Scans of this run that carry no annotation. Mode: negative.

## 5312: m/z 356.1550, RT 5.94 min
strong (>30%): 74.0254 118.0470 173.0900 215.0640 215.1114
medium (5-30%): 131.0777 259.0782

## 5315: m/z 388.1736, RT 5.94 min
strong (>30%): 59.0126 74.0254 93.9950 118.0409 118.0547 128.0326 141.0179 236.0063

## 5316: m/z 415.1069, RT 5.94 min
strong (>30%): 59.0126 72.9930 118.0486 176.0064 341.0924 385.2002

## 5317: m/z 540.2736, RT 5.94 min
strong (>30%): 259.0918 298.1450 369.1848

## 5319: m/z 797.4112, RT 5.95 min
strong (>30%): 797.4098
medium (5-30%): 217.1234 259.0873 671.0659 716.0505

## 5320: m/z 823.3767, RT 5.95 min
strong (>30%): 259.0918 497.2679 727.3636 727.3788 757.3813 757.4123 787.3869 797.4336 823.3813
medium (5-30%): 217.1151 678.9843 798.3782

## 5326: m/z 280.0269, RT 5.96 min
strong (>30%): 59.0126 71.0114 74.0230 74.0303 75.0079 85.0244 111.0059 118.0485 161.0451 177.0350 186.1535 195.0493 200.0239

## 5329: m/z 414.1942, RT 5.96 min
strong (>30%): 59.0126 72.9954 74.0230 88.0384 143.0441 172.0710 384.1860 384.2053 397.2284

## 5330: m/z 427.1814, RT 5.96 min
strong (>30%): 61.9873 114.0525 116.0374 185.0509 211.1053 218.0042 235.0510 252.0921 282.1038 323.1610 367.1788 397.1640 397.1836

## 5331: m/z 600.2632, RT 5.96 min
strong (>30%): 217.1192
medium (5-30%): 179.0543 259.0850 263.0741 397.1724 556.2551

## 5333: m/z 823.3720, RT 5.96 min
strong (>30%): 727.3749 739.3689 757.3890 787.4105
medium (5-30%): 229.0982 259.0963 260.0902 326.0952 495.7087 497.2554 728.3606 728.3834 755.3332 758.3600 758.3909 769.3463 788.3847 823.3692

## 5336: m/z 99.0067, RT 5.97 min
strong (>30%): 59.0158
medium (5-30%): 41.0004 76.9689 82.9563

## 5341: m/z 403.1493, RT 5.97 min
strong (>30%): 153.0269 253.0926
medium (5-30%): 61.9873 118.0546 148.0242 153.0634 158.0880 265.0858 359.1697

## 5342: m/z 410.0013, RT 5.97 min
strong (>30%): 74.0182 118.0516 141.0162 245.9898 253.0881 283.9784

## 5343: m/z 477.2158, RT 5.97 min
strong (>30%): 118.0531 119.0338 135.0226 156.0207 167.0814 195.0473 256.1239 477.2169

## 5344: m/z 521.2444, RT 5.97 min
strong (>30%): 118.0485 256.1306 259.0895 477.2200 521.2383
medium (5-30%): 300.1378

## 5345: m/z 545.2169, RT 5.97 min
strong (>30%): 161.0558 162.0738 179.0543 303.0515
medium (5-30%): 141.0196 256.1216 262.0313 385.0623

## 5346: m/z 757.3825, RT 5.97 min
strong (>30%): 259.0895 497.2585 727.3712
medium (5-30%): 162.0810 304.0429 739.3574

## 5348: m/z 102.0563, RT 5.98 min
strong (>30%): 61.9895

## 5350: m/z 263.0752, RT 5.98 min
strong (>30%): 59.0147 71.0126 120.0508 147.0667

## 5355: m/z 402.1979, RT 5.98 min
strong (>30%): 158.0986 358.1744
medium (5-30%): 73.0374 74.0218 101.0767 108.0005 118.0424 118.0623 119.0368 127.0503 139.0541 145.0628 155.0534 156.0295 218.0062 243.1398

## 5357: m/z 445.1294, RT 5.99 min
strong (>30%): 61.9895
weak (<5%): 45.9923 59.0126 74.0303 101.0258 108.0005 113.0194 118.0516 119.0384 161.0451 179.0562 193.0196 221.0667 275.0237 319.0543 415.2364

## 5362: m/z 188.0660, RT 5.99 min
strong (>30%): 41.9988 58.0290 74.0230 85.0438

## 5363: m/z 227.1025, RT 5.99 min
strong (>30%): 59.0147 128.0374

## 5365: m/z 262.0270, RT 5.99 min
strong (>30%): 74.0218 78.9527 100.0200 148.0208 161.0219 171.9476

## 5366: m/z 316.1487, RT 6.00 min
strong (>30%): 74.0266 89.0353 128.0358
medium (5-30%): 112.0387 130.0774 132.0367 141.0630 143.1198 153.0982 154.0647 169.0962 170.9982 179.1126 180.0956 187.1095 223.0958 223.1063 254.1555

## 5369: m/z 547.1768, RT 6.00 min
strong (>30%): 164.0421 179.0543
medium (5-30%): 62.9892 89.0221 101.0244 119.0292 119.0384 243.0543 263.0764 270.1359 504.0275 529.2311

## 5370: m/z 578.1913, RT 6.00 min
strong (>30%): 195.0513
medium (5-30%): 89.0221 101.0216 164.0332 164.0457 179.0543 194.0537 195.0630 263.0650 391.9475 471.9458

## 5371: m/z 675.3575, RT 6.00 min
strong (>30%): 61.9851 118.0470 533.9871 631.2983

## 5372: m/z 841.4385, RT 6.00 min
strong (>30%): 841.4336
medium (5-30%): 118.0470 797.3900

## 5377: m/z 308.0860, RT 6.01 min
strong (>30%): 128.0358
medium (5-30%): 87.0091 98.0650 170.0385 200.0577
weak (<5%): 43.0184 59.0093 59.0169 61.9862 74.0278 101.0230 118.0470 119.0353 145.0967 156.0664 168.0672 182.0412 207.0601

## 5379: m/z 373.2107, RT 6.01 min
strong (>30%): 59.0158 61.9873 74.0230 88.0371 113.0762 115.0828 124.0370 155.0779 195.0473 257.2000 269.1483 343.1899

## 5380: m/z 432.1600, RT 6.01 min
strong (>30%): 59.0083 74.0230 88.0437 89.0207 100.0396 101.0216 118.0486 119.0338 128.0406 145.0950 156.0295 167.0850 171.0349

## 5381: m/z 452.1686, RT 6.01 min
strong (>30%): 89.0260 185.0719 228.9345 257.0895 302.1104 332.1341 363.9067 422.1541

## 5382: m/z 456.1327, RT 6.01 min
strong (>30%): 72.9954
medium (5-30%): 45.0000 101.0244 119.0338 179.0562 261.9790 404.1447 452.1663 456.1339

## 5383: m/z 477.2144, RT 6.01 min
strong (>30%): 59.0137 100.0424 164.0367 165.0461 179.0619 256.1262 412.2526 477.2108

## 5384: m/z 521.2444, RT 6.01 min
strong (>30%): 118.0394 256.1306 259.0851 283.0959 300.1622 379.0065 420.1932 477.2139

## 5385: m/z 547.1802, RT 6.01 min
strong (>30%): 164.0385 179.0637
medium (5-30%): 62.9892 74.0206 89.0221 100.0396 113.0239 119.0353 161.0451 165.0335 221.0709 263.0810 404.9728 406.1528 441.0252

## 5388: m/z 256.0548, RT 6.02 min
strong (>30%): 59.0136 61.9884 74.0229 118.0499

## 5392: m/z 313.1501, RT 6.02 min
strong (>30%): 74.0217 74.0290 78.9563 88.0396 113.0671 118.0408 127.0502 171.0715 172.0764

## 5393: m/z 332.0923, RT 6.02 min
strong (>30%): 78.9588 171.0016
medium (5-30%): 87.0077 128.0356 141.0611 143.0272 145.0559 152.9868 152.9972 154.0558 164.0348 169.0394 172.0174 187.0170

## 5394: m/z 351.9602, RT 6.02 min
strong (>30%): 145.0610 165.0549 171.0016 201.9680 237.9290

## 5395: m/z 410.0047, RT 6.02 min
strong (>30%): 201.9700 245.9962 283.9710

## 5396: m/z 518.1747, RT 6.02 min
strong (>30%): 75.0103 135.0274
medium (5-30%): 135.0339 139.0507 227.0650 383.9130 429.9293

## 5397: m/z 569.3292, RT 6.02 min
strong (>30%): 135.0274 223.0997 228.0612 341.1855 409.9899 551.3045 569.3280

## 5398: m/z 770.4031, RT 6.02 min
strong (>30%): 770.4137
medium (5-30%): 186.0479 547.0928 569.3146 682.9839 726.3588 740.3350

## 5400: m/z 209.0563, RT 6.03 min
strong (>30%): 78.9626

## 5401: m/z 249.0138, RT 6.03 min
strong (>30%): 61.9917
medium (5-30%): 62.9869 62.9970 74.0217 100.0409 164.0330

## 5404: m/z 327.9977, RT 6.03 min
strong (>30%): 88.0344 89.0365 263.0966

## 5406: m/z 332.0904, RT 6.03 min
strong (>30%): 74.0265 78.9613 118.0499 127.0502 145.0593 152.9937 164.0294 164.0366 170.9961 171.0126 213.0326

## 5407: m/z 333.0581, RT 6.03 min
strong (>30%): 78.9613 171.0053
medium (5-30%): 152.9972 188.9339 333.0613
weak (<5%): 74.0265 96.9674 118.0499 145.0593 174.0191 241.0036 253.0096

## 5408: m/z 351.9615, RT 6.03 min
strong (>30%): 78.9588 78.9638 154.0662 165.0441 170.9998 177.0367 195.0530 237.9377

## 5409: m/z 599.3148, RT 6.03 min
strong (>30%): 599.3106
medium (5-30%): 155.0392 193.1033 473.8397 569.1771

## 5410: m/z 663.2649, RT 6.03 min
strong (>30%): 341.0739 472.1803 557.1895 575.2340 599.3037 619.2462 619.2636 645.2451

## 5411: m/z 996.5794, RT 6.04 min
strong (>30%): 996.5717
medium (5-30%): 599.3037 619.2357 663.2330

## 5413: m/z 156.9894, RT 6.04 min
strong (>30%): 59.0147
weak (<5%): 41.0048 72.0119

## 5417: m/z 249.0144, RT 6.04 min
strong (>30%): 61.9884
medium (5-30%): 59.0180 62.9903 164.0403
weak (<5%): 45.9923 73.0338 75.0103 100.0382 122.0606

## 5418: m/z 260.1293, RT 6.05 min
strong (>30%): 74.0266 118.0470 119.0583
medium (5-30%): 61.9884 72.9954 75.0237 82.0285 89.0300 113.0747 128.0310 129.0298 130.0854 131.0922 140.0301 156.0137 198.1325

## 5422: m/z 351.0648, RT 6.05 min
strong (>30%): 59.0180 62.9948 100.0424 155.0446 164.0349 165.0388 165.0479 170.0495 187.0710 188.9456

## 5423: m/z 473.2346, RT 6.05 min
strong (>30%): 229.1343 429.2103
medium (5-30%): 145.0628 211.1216 328.9891 340.1510 340.1691 347.9280 359.8490

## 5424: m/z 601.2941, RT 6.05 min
strong (>30%): 557.2662 601.2907
medium (5-30%): 329.1472 429.1958
weak (<5%): 416.2076 429.2103 558.2485 558.2751

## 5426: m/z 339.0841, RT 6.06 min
strong (>30%): 74.0230 118.0516
medium (5-30%): 59.0190 100.0424 114.0480 123.0592 174.9919

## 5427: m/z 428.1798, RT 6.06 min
strong (>30%): 118.0500 118.0562 126.0198 145.0594 155.0499 184.0696 185.0489 354.1780 428.1746
medium (5-30%): 73.0374 74.0206 113.0343 127.0471 128.0342 188.9360 242.1154 283.0887 283.1194

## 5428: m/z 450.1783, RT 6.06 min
strong (>30%): 100.0410 118.0500 135.0242 173.0567 262.0108 286.1111 289.0873 323.9596 406.1470 428.1659

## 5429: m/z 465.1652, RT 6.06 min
strong (>30%): 148.0481 245.0606 345.1266 465.1660
medium (5-30%): 113.0314 119.0337 180.0654 228.0317 262.0972 321.0200 365.0762 403.0888

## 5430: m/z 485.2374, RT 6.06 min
strong (>30%): 101.0343 118.0485 148.0447 281.1110 327.1617 455.1980 485.2310

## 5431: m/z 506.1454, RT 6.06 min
strong (>30%): 61.9884 113.0239 164.0331 275.0144 400.8604

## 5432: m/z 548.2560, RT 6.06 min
strong (>30%): 384.1859 504.2230 548.2640
medium (5-30%): 267.0982 284.1228 301.1537 311.1228 428.2211 486.2189
weak (<5%): 165.0388 187.1075 227.0948 327.1541 328.1461 367.1707 414.1891 530.2368 530.2594

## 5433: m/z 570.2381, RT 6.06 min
strong (>30%): 267.1005 384.1832 428.2124 548.2443
medium (5-30%): 164.0349 179.0524 205.0451 284.1181 301.1367 301.1635 306.1167 327.1541 345.1762 367.1464 369.1631 414.1747 450.1814 504.2198

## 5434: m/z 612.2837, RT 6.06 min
strong (>30%): 203.0339 288.1110 428.1978 428.2182 504.1946 548.2410 548.2640 549.2482 570.1737 571.2781 612.2802

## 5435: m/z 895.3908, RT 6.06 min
strong (>30%): 851.9493 895.3977
medium (5-30%): 118.0439 200.0517 259.0918 612.2732 833.0742 833.8206

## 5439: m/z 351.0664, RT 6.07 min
strong (>30%): 62.9914 100.0396 164.0439 188.9417 294.8954

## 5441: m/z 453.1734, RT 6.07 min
strong (>30%): 130.0645 195.0512 228.9237 333.1282

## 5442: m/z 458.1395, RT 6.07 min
strong (>30%): 128.0325 200.0556 272.0768 279.9366 290.0892 294.9026 367.8709 400.8716

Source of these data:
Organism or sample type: Homo sapiens
Mass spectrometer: ABI Sciex 6600 TripleTOF
Study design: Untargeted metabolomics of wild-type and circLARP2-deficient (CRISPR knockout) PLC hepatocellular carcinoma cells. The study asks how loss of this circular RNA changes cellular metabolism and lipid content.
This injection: strain: PLC/PRF/5 (PLC) hepatocellular carcinoma cell line; material: Cultured cells; genotype: circLARP2 knockout; chromatography: HILIC; ACQUITY UPLC BEH Amide (100 x 2.1mm,1.7um)
Project: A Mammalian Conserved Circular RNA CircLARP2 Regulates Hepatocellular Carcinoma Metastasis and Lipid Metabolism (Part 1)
